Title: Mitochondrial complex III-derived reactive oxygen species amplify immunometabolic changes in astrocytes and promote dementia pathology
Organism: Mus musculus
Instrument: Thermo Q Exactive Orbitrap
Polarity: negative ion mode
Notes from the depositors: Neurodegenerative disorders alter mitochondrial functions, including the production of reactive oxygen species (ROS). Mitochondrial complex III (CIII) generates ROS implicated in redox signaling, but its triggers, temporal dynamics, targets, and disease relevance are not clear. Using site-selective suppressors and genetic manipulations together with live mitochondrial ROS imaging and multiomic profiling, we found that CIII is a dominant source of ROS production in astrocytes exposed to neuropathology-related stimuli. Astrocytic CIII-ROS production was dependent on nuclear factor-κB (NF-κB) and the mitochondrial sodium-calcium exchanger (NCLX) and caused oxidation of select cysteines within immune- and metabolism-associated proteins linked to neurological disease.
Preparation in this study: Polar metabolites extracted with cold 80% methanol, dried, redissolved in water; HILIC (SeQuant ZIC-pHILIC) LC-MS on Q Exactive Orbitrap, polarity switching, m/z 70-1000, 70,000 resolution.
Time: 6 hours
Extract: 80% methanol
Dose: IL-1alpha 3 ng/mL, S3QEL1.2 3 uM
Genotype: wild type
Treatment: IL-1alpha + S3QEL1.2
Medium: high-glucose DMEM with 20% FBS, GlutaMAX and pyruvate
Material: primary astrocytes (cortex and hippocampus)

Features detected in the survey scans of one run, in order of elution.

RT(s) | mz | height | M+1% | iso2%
584 | 285.083 | 1.8e5 | - | -
584 | 179.064 | 1.6e5 | - | -
584 | 180.066 | 1.5e5 | - | -
584 | 480.123 | 1.4e5 | - | -
584 | 360.130 | 9.1e4 | - | -
584 | 217.019 | 7.1e4 | - | -
584 | 161.042 | 6.2e4 | - | -
584 | 361.007 | 5.0e4 | - | -
584 | 397.182 | 4.6e4 | - | -
584 | 215.050 | 4.4e4 | - | -
584 | 360.087 | 3.9e4 | - | -
584 | 217.014 | 2.7e4 | - | -
586 | 611.174 | 3.6e4 | - | -
587 | 145.062 | 2.3e5 | - | -
587 | 308.098 | 1.8e5 | - | -
587 | 325.125 | 7.8e4 | - | -
587 | 173.104 | 2.5e4 | - | -
588 | 291.027 | 8.8e4 | - | -
588 | 125.044 | 7.3e4 | - | -
588 | 385.115 | 3.9e4 | - | -
588 | 182.063 | 3.9e4 | - | -
589 | 391.021 | 1.2e5 | - | -
589 | 179.045 | 8.9e4 | - | -
589 | 316.101 | 7.6e4 | - | -
589 | 220.082 | 7.3e4 | - | -
589 | 202.029 | 5.8e4 | - | -
589 | 231.006 | 4.2e4 | - | -
589 | 188.093 | 3.5e4 | - | -
590 | 179.047 | 2.0e5 | - | -
590 | 89.021 | 9.5e4 | - | -
590 | 101.061 | 5.0e4 | - | -
590 | 179.119 | 4.8e4 | - | -
591 | 203.104 | 1.9e5 | - | -
591 | 381.187 | 7.3e4 | - | -
591 | 349.161 | 6.0e4 | - | -
591 | 300.075 | 5.8e4 | - | -
591 | 832.299 | 5.6e4 | - | -
591 | 120.012 | 5.5e4 | - | -
591 | 136.048 | 5.3e4 | - | -
591 | 347.075 | 4.5e4 | - | -
591 | 256.236 | 4.4e4 | - | -
591 | 153.019 | 4.3e4 | - | -
591 | 145.039 | 4.3e4 | - | -
591 | 835.282 | 4.3e4 | - | -
591 | 133.052 | 4.1e4 | - | -
591 | 256.095 | 3.1e4 | - | -
591 | 201.077 | 3.1e4 | - | -
593 | 137.986 | 3.3e5 | - | -
593 | 753.282 | 3.0e5 | 31 | -
593 | 436.158 | 2.9e5 | 25 | -
593 | 161.056 | 2.8e5 | - | -
593 | 171.006 | 2.7e5 | - | -
593 | 211.083 | 2.7e5 | - | -
593 | 179.064 | 2.2e5 | - | -
593 | 644.267 | 2.0e5 | 25 | -
593 | 253.009 | 1.8e5 | - | -
593 | 318.096 | 1.8e5 | - | -
593 | 830.322 | 1.4e5 | 33 | -
593 | 269.088 | 1.3e5 | - | -
593 | 417.187 | 1.2e5 | - | -
593 | 341.120 | 1.2e5 | - | -
593 | 655.223 | 1.1e5 | - | -
593 | 94.981 | 1.1e5 | - | -
593 | 212.054 | 1.0e5 | - | -
593 | 217.119 | 1.0e5 | - | -
593 | 244.056 | 9.9e4 | - | -
593 | 162.041 | 9.3e4 | - | -
593 | 428.109 | 8.8e4 | - | -
593 | 197.022 | 8.7e4 | - | -
593 | 122.072 | 8.4e4 | - | -
593 | 239.115 | 7.9e4 | - | -
593 | 824.328 | 6.8e4 | - | -
593 | 157.062 | 6.8e4 | - | -
593 | 79.031 | 6.5e4 | - | -
593 | 119.039 | 6.4e4 | - | -
593 | 158.910 | 5.9e4 | - | -
593 | 169.098 | 5.9e4 | - | -
593 | 407.166 | 5.6e4 | - | -
593 | 414.093 | 5.6e4 | - | -
593 | 248.071 | 5.3e4 | - | -
593 | 179.069 | 5.0e4 | - | -
593 | 338.098 | 4.9e4 | - | -
593 | 171.041 | 4.6e4 | - | -
593 | 369.151 | 4.6e4 | - | -
593 | 179.118 | 4.5e4 | - | -
593 | 376.137 | 4.3e4 | - | -
593 | 142.026 | 2.5e4 | - | -
593 | 103.029 | 2.5e4 | - | -
594 | 132.030 | 3.7e5 | - | -
594 | 546.172 | 3.6e5 | - | -
594 | 283.113 | 2.0e5 | - | -
594 | 319.091 | 1.5e5 | - | -
594 | 346.126 | 1.5e5 | - | -
594 | 469.168 | 1.3e5 | - | -
594 | 237.124 | 1.3e5 | - | -
594 | 228.064 | 1.2e5 | - | -
594 | 267.072 | 1.2e5 | - | -
594 | 156.066 | 1.2e5 | - | -
594 | 328.116 | 1.0e5 | - | -
594 | 290.088 | 9.6e4 | - | -
